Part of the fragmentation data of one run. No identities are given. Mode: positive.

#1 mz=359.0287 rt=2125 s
247.2027 22
269.0386 24
271.1358 54
296.1730 29
298.8755 32
314.2564 88
315.0778 23
317.1513 22
341.1455 100
342.1280 22

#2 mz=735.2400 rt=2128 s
184.0104 100
184.9878 12
431.1531 6
432.1772 7
433.1617 6
434.1255 6
447.2174 6
448.1262 11
449.1592 9
672.2089 14

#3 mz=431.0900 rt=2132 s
98.9845 95
149.0451 27
208.9532 32
210.9507 15
341.0182 12
343.0164 61
359.0289 19
360.0301 15
361.0269 100
431.0879 21

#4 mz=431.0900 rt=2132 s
208.8729 4
237.0477 6
318.8716 18
320.9098 34
340.9859 17
341.9731 15
342.9798 100
343.7522 4
386.3646 2
413.2369 4

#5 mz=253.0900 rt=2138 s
59.0663 32
169.0059 7
177.0429 6
193.0404 19
195.1042 67
197.1195 6
207.1799 16
210.9379 75
217.1342 17
235.1293 100

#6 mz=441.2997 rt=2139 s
129.0524 29
269.1921 84
283.3306 72
301.2229 35
311.2039 35
315.2322 55
381.1555 44
396.2802 69
423.3348 100
424.3335 41

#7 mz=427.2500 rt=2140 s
129.0346 14
178.9297 17
246.9810 28
261.0907 30
269.1205 100
287.1588 25
329.0778 29
330.1407 4
382.3517 6
409.3612 6

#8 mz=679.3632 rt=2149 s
184.0649 29
494.4204 19
549.2903 24
603.5368 24
619.3926 20
621.5065 57
633.5720 22
634.5975 19
661.5626 100
662.5464 47

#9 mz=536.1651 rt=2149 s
149.0450 58
167.0554 13
221.0843 12
223.0637 10
281.0515 75
299.0622 100
341.0178 9
344.9765 24
359.0288 14
415.0372 44

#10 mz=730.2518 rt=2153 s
223.0168 19
281.0226 13
297.0526 17
355.0379 33
371.0493 65
429.0507 91
445.0913 100
519.0951 10
589.6200 7
667.0660 47

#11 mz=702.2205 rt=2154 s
222.9978 19
296.9597 17
355.0572 35
364.2679 21
371.0243 47
429.0681 70
445.0758 100
667.2565 73
684.3220 39
685.3405 35

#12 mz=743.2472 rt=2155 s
184.0652 59
431.2202 24
433.2995 30
602.5299 41
645.6072 88
683.4340 100
684.5293 54
698.3936 47
724.5886 37
725.6488 74

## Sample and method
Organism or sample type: Mus musculus
MS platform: LTQ Orbitrap Velos
Sample: material: lung; method: lipidomics LC-MS/MS positive mode, LTQ Orbitrap Velos; time: 1 days
Dataset: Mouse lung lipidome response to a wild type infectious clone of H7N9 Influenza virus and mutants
